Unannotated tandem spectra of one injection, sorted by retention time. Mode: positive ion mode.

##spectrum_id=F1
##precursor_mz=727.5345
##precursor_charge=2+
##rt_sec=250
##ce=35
m/z|Relative
1292.4124|2.4
882.8904|2.3
727.5323|100.0
697.5216|5.5
696.6334|1.8
682.5441|3.0
628.4650|6.0
614.4490|14.0
584.4362|2.6
544.4664|2.1
515.3807|11.0
474.8246|1.7
469.3771|3.2
451.3755|1.9
412.1179|1.6
402.2975|2.3
235.3692|1.5
195.3435|1.5
173.4660|5.0
173.4565|6.6
149.2733|1.3
147.3854|2.0
147.3761|1.2
147.3664|3.0
147.3569|5.1
147.3455|2.1
147.3365|2.0
147.3182|1.3
133.0853|2.5
133.0623|1.5
129.5223|1.4
END

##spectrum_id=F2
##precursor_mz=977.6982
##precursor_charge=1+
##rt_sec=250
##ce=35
m/z|Relative
977.6989|38.0
959.6892|27.1
561.4742|3.8
558.3234|100.0
540.3129|27.1
525.4712|3.4
489.4027|3.3
474.7896|3.2
392.3899|3.2
353.2186|5.1
309.1564|4.4
308.1692|3.3
263.7760|3.1
258.1438|6.0
240.1334|6.7
215.8485|3.0
215.1389|2.9
187.1438|6.2
157.8550|2.7
145.9540|3.0
120.0754|2.5
114.0175|1.7
112.0790|1.8
112.0752|11.4
110.0224|1.7
END

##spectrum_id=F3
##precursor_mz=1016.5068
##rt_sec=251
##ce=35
m/z|Relative
1002.2878|90.1
558.4551|85.7
527.5388|100.0
352.0519|85.4
265.8310|74.9
169.9357|73.6
155.1264|74.1
155.0134|69.0
146.9597|60.7
126.1399|63.9
END

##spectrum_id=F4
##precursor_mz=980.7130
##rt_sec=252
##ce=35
m/z|Relative
467.1218|94.9
428.2278|100.0
324.0801|92.9
266.7295|84.0
265.0161|85.6
209.2607|81.0
187.1866|86.3
161.0240|71.9
125.1302|58.5
121.0160|53.8
END

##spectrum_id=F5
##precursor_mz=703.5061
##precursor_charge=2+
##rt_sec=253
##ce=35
m/z|Relative
966.9067|4.2
705.5468|17.9
687.5340|5.3
592.4675|12.8
529.5002|11.2
511.4907|17.1
510.4876|4.6
493.3995|6.2
475.3893|24.6
451.3297|8.9
447.3942|23.9
362.3056|4.3
246.1983|3.5
231.1699|33.3
229.5340|3.7
227.1357|3.2
216.1179|2.9
208.3628|3.6
202.4041|3.4
184.0729|100.0
173.4599|47.9
165.2468|2.7
163.9411|3.3
144.9775|2.9
133.0857|8.2
132.1018|4.3
127.0085|2.4
122.4370|2.8
END

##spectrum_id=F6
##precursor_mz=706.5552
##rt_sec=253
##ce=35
m/z|Relative
532.5549|10.2
478.3778|11.2
476.3939|22.2
347.9572|9.6
214.9785|9.2
185.1654|10.7
185.0766|15.5
184.0743|100.0
107.0771|9.6
86.9964|8.6
86.0968|41.2
END

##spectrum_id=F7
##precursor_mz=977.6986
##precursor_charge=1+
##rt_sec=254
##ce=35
m/z|Relative
977.7008|30.2
959.6898|30.2
839.7679|6.0
595.2841|5.9
558.3233|100.0
540.3126|34.3
527.2572|5.5
477.4026|7.8
341.1818|5.8
302.3286|5.7
297.1550|5.6
260.9983|5.2
253.8945|5.6
240.1341|10.5
169.8070|4.5
155.0621|4.3
131.8945|4.6
112.0754|9.3
END

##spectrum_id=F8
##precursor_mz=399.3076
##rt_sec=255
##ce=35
m/z|Relative
399.3079|100.0
395.1415|17.8
296.2928|13.6
289.8171|11.5
225.1136|12.6
112.8582|13.6
END

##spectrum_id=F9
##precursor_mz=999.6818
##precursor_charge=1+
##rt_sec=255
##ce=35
m/z|Relative
999.6810|100.0
981.6672|2.2
971.6876|2.3
955.6541|8.1
927.6608|2.2
911.6362|1.9
893.6183|1.7
698.4152|1.5
568.2469|1.8
413.3419|1.4
309.0653|1.4
303.2008|1.6
202.1436|1.5
164.9495|1.6
159.0280|1.5
138.1151|1.3
127.1493|1.2
124.1324|1.1
111.0780|2.6
111.0742|2.3
102.1409|0.9
98.9939|0.9
END

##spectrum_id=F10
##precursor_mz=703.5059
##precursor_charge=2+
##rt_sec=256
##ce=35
m/z|Relative
1256.3929|7.8
705.5034|10.2
700.7784|6.1
606.4808|6.4
592.4675|13.3
552.9827|6.6
511.4908|11.9
475.3878|17.4
469.1927|6.4
451.3299|13.5
447.3942|18.6
440.2679|6.6
342.9333|6.8
242.5027|7.4
231.1696|24.6
227.1747|5.7
190.7256|5.3
185.2084|5.3
184.0729|100.0
173.4615|50.6
147.3838|6.2
147.3732|6.5
147.3641|13.9
147.3541|21.4
147.3447|6.8
133.0854|7.4
132.2619|4.6
123.7574|5.3
123.2350|4.8
END

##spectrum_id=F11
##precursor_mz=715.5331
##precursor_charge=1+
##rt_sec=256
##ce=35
m/z|Relative
715.5390|100.0
685.5286|4.5
602.4541|28.7
584.4443|0.6
572.4435|4.7
556.4480|3.6
489.3697|11.8
471.3580|0.8
459.3571|0.9
443.3634|2.3
376.2852|2.0
279.1695|1.7
END

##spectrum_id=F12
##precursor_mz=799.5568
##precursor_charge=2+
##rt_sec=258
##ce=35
m/z|Relative
1267.1233|1.5
656.7748|1.7
438.9273|1.6
383.8813|1.5
376.6523|1.3
302.9216|1.4
276.2011|1.6
248.2689|1.3
243.4387|1.3
219.1739|100.0
211.7117|1.3
203.1431|1.4
184.2833|1.2
184.0731|1.8
173.4600|18.4
158.3921|1.1
153.0383|1.2
141.2093|1.0
135.5675|1.1
END

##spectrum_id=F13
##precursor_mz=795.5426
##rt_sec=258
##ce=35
m/z|Relative
795.5394|100.0
369.3976|13.0
259.8247|12.1
221.7479|12.4
207.9904|10.9
189.1843|10.8
171.1562|10.4
163.9252|12.0
160.0804|10.5
158.1943|11.3
END

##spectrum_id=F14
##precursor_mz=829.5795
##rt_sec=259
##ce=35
m/z|Relative
829.5858|36.5
642.4857|34.7
457.8002|26.1
308.3026|32.8
219.1737|100.0
135.0511|24.3
134.9740|20.6
125.1475|21.6
112.9326|24.9
111.0911|44.5
108.8865|17.4
90.1087|14.1
END

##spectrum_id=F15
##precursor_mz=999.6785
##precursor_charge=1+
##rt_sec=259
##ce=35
m/z|Relative
999.6807|100.0
986.6477|2.2
981.6667|5.1
955.6569|8.0
415.3181|2.2
339.8747|2.5
330.7115|2.0
277.8493|2.1
157.9036|1.9
140.0362|1.7
133.8879|1.6
111.0779|2.5
111.0744|1.4
END

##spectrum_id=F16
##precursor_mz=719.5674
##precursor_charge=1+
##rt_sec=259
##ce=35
m/z|Relative
719.5681|4.1
691.5777|6.6
606.4874|14.4
588.4760|4.3
578.4921|2.6
560.4815|5.2
527.8643|1.3
493.4034|11.1
492.4187|5.3
478.9719|1.2
475.3925|41.8
447.3976|32.0
429.3865|2.5
427.2938|3.4
407.9386|1.5
391.8251|1.4
362.3073|2.1
358.2728|4.7
334.3121|2.1
318.3169|3.2
296.1967|1.7
245.1873|55.3
227.1766|9.7
200.1655|4.2
199.1813|12.4
161.8751|1.1
155.1184|2.9
154.1597|3.7
133.0864|1.6
132.1025|5.5
127.1234|1.8
110.0966|2.7
89.0599|2.1
89.0451|1.1
86.0967|100.0
END

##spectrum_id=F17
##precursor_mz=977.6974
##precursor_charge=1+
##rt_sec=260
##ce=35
m/z|Relative
977.6989|37.0
959.6904|35.0
907.8219|12.1
754.5180|13.3
558.3229|100.0
540.3124|18.9
344.1956|13.7
305.1200|13.7
246.9253|14.1
229.0610|11.2
219.0156|9.7
206.2571|11.7
181.8381|9.8
121.8346|7.6
116.9185|6.7
END

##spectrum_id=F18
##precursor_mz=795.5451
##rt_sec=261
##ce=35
m/z|Relative
795.5428|100.0
752.7895|14.3
693.1008|14.7
602.5201|14.9
495.2379|12.2
338.9899|11.7
274.8297|10.6
260.1556|10.9
127.8938|10.6
120.9315|8.1
94.9278|6.5
86.0959|6.1
END

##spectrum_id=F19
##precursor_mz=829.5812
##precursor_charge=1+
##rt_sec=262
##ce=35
m/z|Relative
489.5743|93.7
432.0730|91.3
411.4195|79.9
410.4085|87.4
384.0600|82.0
358.0766|90.3
341.0503|82.7
302.3296|100.0
230.1297|73.3
226.9089|84.3
120.8647|52.8
117.0756|58.8
END

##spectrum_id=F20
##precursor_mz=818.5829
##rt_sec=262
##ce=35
m/z|Relative
605.4999|90.3
406.7238|72.3
354.0991|75.1
266.1699|88.2
213.9566|79.9
191.7748|62.1
185.0796|57.3
176.9026|68.9
175.0115|64.6
133.0853|100.0
117.8786|49.1
103.0384|45.1
89.0595|49.7
END

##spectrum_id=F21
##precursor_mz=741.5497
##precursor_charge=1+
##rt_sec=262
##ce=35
m/z|Relative
741.5484|100.0
711.5425|5.5
693.2736|2.1
628.4645|31.2
603.5799|1.9
598.4553|4.3
585.4835|2.0
582.4601|5.5
522.8000|2.0
515.3807|14.9
469.3775|4.1
283.0184|2.1
266.7687|1.7
195.0022|2.6
188.8185|2.1
187.1239|1.7
138.1049|1.6
129.0396|1.2
109.9420|1.0
107.8649|1.0
86.0961|2.3
END

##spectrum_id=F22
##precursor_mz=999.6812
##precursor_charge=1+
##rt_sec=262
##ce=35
m/z|Relative
999.6805|100.0
955.6525|6.0
737.3523|4.6
660.9995|4.1
467.6568|4.7
331.6691|4.3
240.8399|3.9
183.0264|3.8
180.9922|3.7
116.0990|2.8
END

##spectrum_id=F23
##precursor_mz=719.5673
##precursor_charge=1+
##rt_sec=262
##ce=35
m/z|Relative
719.5682|3.7
691.5793|8.2
672.3205|3.0
606.4872|15.7
588.4748|5.4
578.4913|3.7
560.4830|3.9
547.4745|3.8
493.4036|13.6
492.4176|5.9
475.3926|43.6
458.9427|2.6
447.3978|30.2
427.2941|4.2
395.8620|2.4
376.0049|2.5
362.3058|3.3
318.3174|2.9
296.1971|3.0
245.1873|54.9
227.1766|8.2
206.1318|2.4
200.1655|7.1
199.1815|10.7
199.1724|2.5
176.9908|2.4
173.1285|2.7
133.0864|3.0
132.1023|5.7
89.0600|4.2
86.0968|100.0
END

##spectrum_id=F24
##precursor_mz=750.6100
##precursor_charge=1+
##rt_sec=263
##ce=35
m/z|Relative
723.3680|73.4
526.3466|81.0
409.8636|59.7
395.1044|70.8
358.8557|70.6
340.0312|64.1
307.8755|62.5
283.9006|69.3
231.1698|79.2
145.9785|65.1
142.9538|48.1
86.0961|100.0
END

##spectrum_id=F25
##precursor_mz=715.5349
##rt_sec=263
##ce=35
m/z|Relative
715.5383|100.0
602.4553|16.5
558.9811|4.9
541.0454|5.0
526.3666|4.4
478.5273|4.4
458.4542|4.9
360.1457|4.3
354.9052|4.7
219.2734|4.1
215.8744|3.9
174.7867|4.2
133.0863|5.6
89.0601|5.3
END

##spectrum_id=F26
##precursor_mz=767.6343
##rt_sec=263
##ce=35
m/z|Relative
475.1348|71.4
419.8109|71.6
347.2882|67.2
290.8586|68.1
246.1885|84.8
245.1854|97.3
204.8648|63.8
86.0962|100.0
END

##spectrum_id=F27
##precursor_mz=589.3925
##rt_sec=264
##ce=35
m/z|Relative
589.3909|100.0
587.0751|26.3
459.2045|32.8
226.2570|25.7
165.0905|84.3
144.0803|65.6
103.9239|25.7
89.0595|23.4
77.0744|26.5
END

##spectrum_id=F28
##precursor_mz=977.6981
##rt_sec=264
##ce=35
m/z|Relative
977.6934|52.1
968.5129|28.9
692.1921|28.6
558.3223|100.0
284.1975|24.7
213.8845|26.3
197.2071|21.9
END

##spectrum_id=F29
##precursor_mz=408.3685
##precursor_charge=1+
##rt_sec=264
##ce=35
m/z|Relative
292.2090|53.8
195.1224|100.0
133.0855|55.8
126.8900|58.9
103.0390|57.4
87.0437|46.4
82.9448|45.4
77.9062|51.2
66.0417|49.4
END

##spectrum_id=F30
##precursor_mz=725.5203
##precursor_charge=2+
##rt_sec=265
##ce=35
m/z|Relative
1325.0292|25.0
1267.2015|25.2
1249.1246|33.4
1059.4705|24.1
727.5370|34.2
621.7489|22.3
447.2473|22.4
446.5829|25.0
366.4728|21.1
315.5645|20.2
296.0175|21.5
213.7130|23.7
173.4664|59.6
173.4568|100.0
149.1941|17.3
148.8114|17.7
147.3791|26.1
147.3696|33.0
147.3594|74.6
147.3498|35.1
147.3398|28.7
147.3293|19.5
136.7745|13.5
133.0855|45.7
END

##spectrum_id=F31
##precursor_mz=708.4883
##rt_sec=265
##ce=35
m/z|Relative
708.4977|100.0
691.4664|24.9
663.4585|41.6
657.2309|11.7
607.3928|27.4
601.7700|12.2
551.3316|21.3
517.7809|12.8
495.2689|46.8
439.2059|35.6
431.7343|12.2
393.7410|11.8
383.1436|27.8
374.6621|11.9
277.2166|20.4
273.1447|11.6
239.8436|13.4
233.1905|16.3
227.2017|36.8
222.0391|11.1
177.0557|36.5
133.0861|21.5
89.0600|21.2
END

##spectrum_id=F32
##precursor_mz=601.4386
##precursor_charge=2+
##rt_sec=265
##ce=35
m/z|Relative
1196.3196|9.2
1138.4880|10.0
966.2220|8.4
603.5458|40.9
512.1525|9.4
416.2571|13.2
410.5869|8.2
335.2695|28.2
207.8746|7.3
207.2346|8.3
183.2763|7.5
179.1745|6.7
173.4605|100.0
153.9280|6.5
147.0160|6.2
134.0882|7.8
133.0856|28.8
132.6618|6.9
130.7616|6.4
126.9469|5.4
124.4536|6.0
END

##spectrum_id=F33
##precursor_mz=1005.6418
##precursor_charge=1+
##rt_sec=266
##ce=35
m/z|Relative
977.6488|73.1
968.5474|42.1
888.2356|40.9
821.5257|54.9
674.4564|55.9
656.4409|54.4
345.7089|38.7
345.2439|43.7
165.2092|33.1
159.0909|100.0
153.1344|29.9
136.0754|58.0
132.0808|29.4
END

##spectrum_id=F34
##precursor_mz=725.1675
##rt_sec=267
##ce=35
m/z|Relative
675.8047|5.7
626.4849|5.1
505.0271|5.5
341.3434|7.0
329.0330|5.0
221.1397|9.3
177.1130|30.3
175.0976|5.1
133.9818|4.9
133.0866|65.5
117.0913|9.4
89.0601|100.0
87.0444|21.4
85.1014|11.0
END

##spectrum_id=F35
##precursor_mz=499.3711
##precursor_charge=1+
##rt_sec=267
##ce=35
m/z|Relative
429.7977|55.8
294.8780|65.0
208.1675|57.3
194.9841|53.6
164.9202|70.2
155.0774|47.2
133.0857|67.5
95.9408|52.9
89.0595|100.0
END

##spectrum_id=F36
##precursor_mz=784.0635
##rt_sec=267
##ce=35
m/z|Relative
671.3209|100.0
635.5914|79.8
491.5828|92.2
481.4896|94.7
396.8807|83.3
378.4395|79.4
370.4175|77.0
331.8280|73.6
331.0757|86.5
236.8731|97.5
219.0335|87.7
206.8980|77.0
156.0545|60.5
153.2027|74.7
133.0854|88.3
115.9918|50.7
115.9072|56.0
107.1276|47.2
97.9531|43.9
89.0592|70.2
END

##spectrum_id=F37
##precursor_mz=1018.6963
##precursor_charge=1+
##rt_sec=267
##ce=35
m/z|Relative
455.3766|100.0
342.3818|94.9
255.8624|83.3
165.0979|67.4
161.1877|95.3
151.9566|71.9
150.8679|67.2
148.9050|94.0
121.9951|53.3
112.9835|54.3
END

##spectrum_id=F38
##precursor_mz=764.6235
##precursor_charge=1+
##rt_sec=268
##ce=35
m/z|Relative
719.5682|45.9
691.5727|21.5
606.4839|58.1
588.4728|10.7
578.4898|4.0
560.4767|5.1
535.8812|3.2
501.0192|3.0
493.4006|19.0
492.4173|4.8
475.3897|54.9
447.3946|44.6
427.2907|7.8
419.3973|3.5
366.7996|2.9
362.3048|4.4
358.2699|15.2
334.3094|5.4
318.3161|4.3
245.1855|100.0
227.1750|14.1
200.1636|3.6
199.1801|14.1
173.2110|2.8
155.8082|2.3
134.9317|2.2
132.1014|4.2
127.1228|3.2
108.9213|1.4
99.0580|1.5
88.8979|1.5
86.0961|71.1
END

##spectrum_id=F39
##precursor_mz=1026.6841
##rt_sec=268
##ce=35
m/z|Relative
1026.6979|100.0
914.0236|42.4
702.9736|39.6
554.7330|40.6
502.3952|47.6
273.9140|44.4
242.7601|50.4
200.8241|34.0
179.7825|36.7
169.8512|31.9
160.0237|31.8
148.0149|31.3
144.0880|35.6
132.9193|33.3
132.0029|33.3
131.8573|30.2
END

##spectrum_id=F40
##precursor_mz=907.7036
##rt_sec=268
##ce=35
m/z|Relative
473.1712|100.0
169.1534|74.4
159.1794|64.2
113.1138|50.8
END

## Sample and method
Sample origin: Homo sapiens
MS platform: Obitrap ID-X Tribrid
Material: tibial bone
Clinical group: deceased body donor
Decomposition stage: Skeletonised
Method: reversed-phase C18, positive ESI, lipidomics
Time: 219 days post-mortem
Dataset: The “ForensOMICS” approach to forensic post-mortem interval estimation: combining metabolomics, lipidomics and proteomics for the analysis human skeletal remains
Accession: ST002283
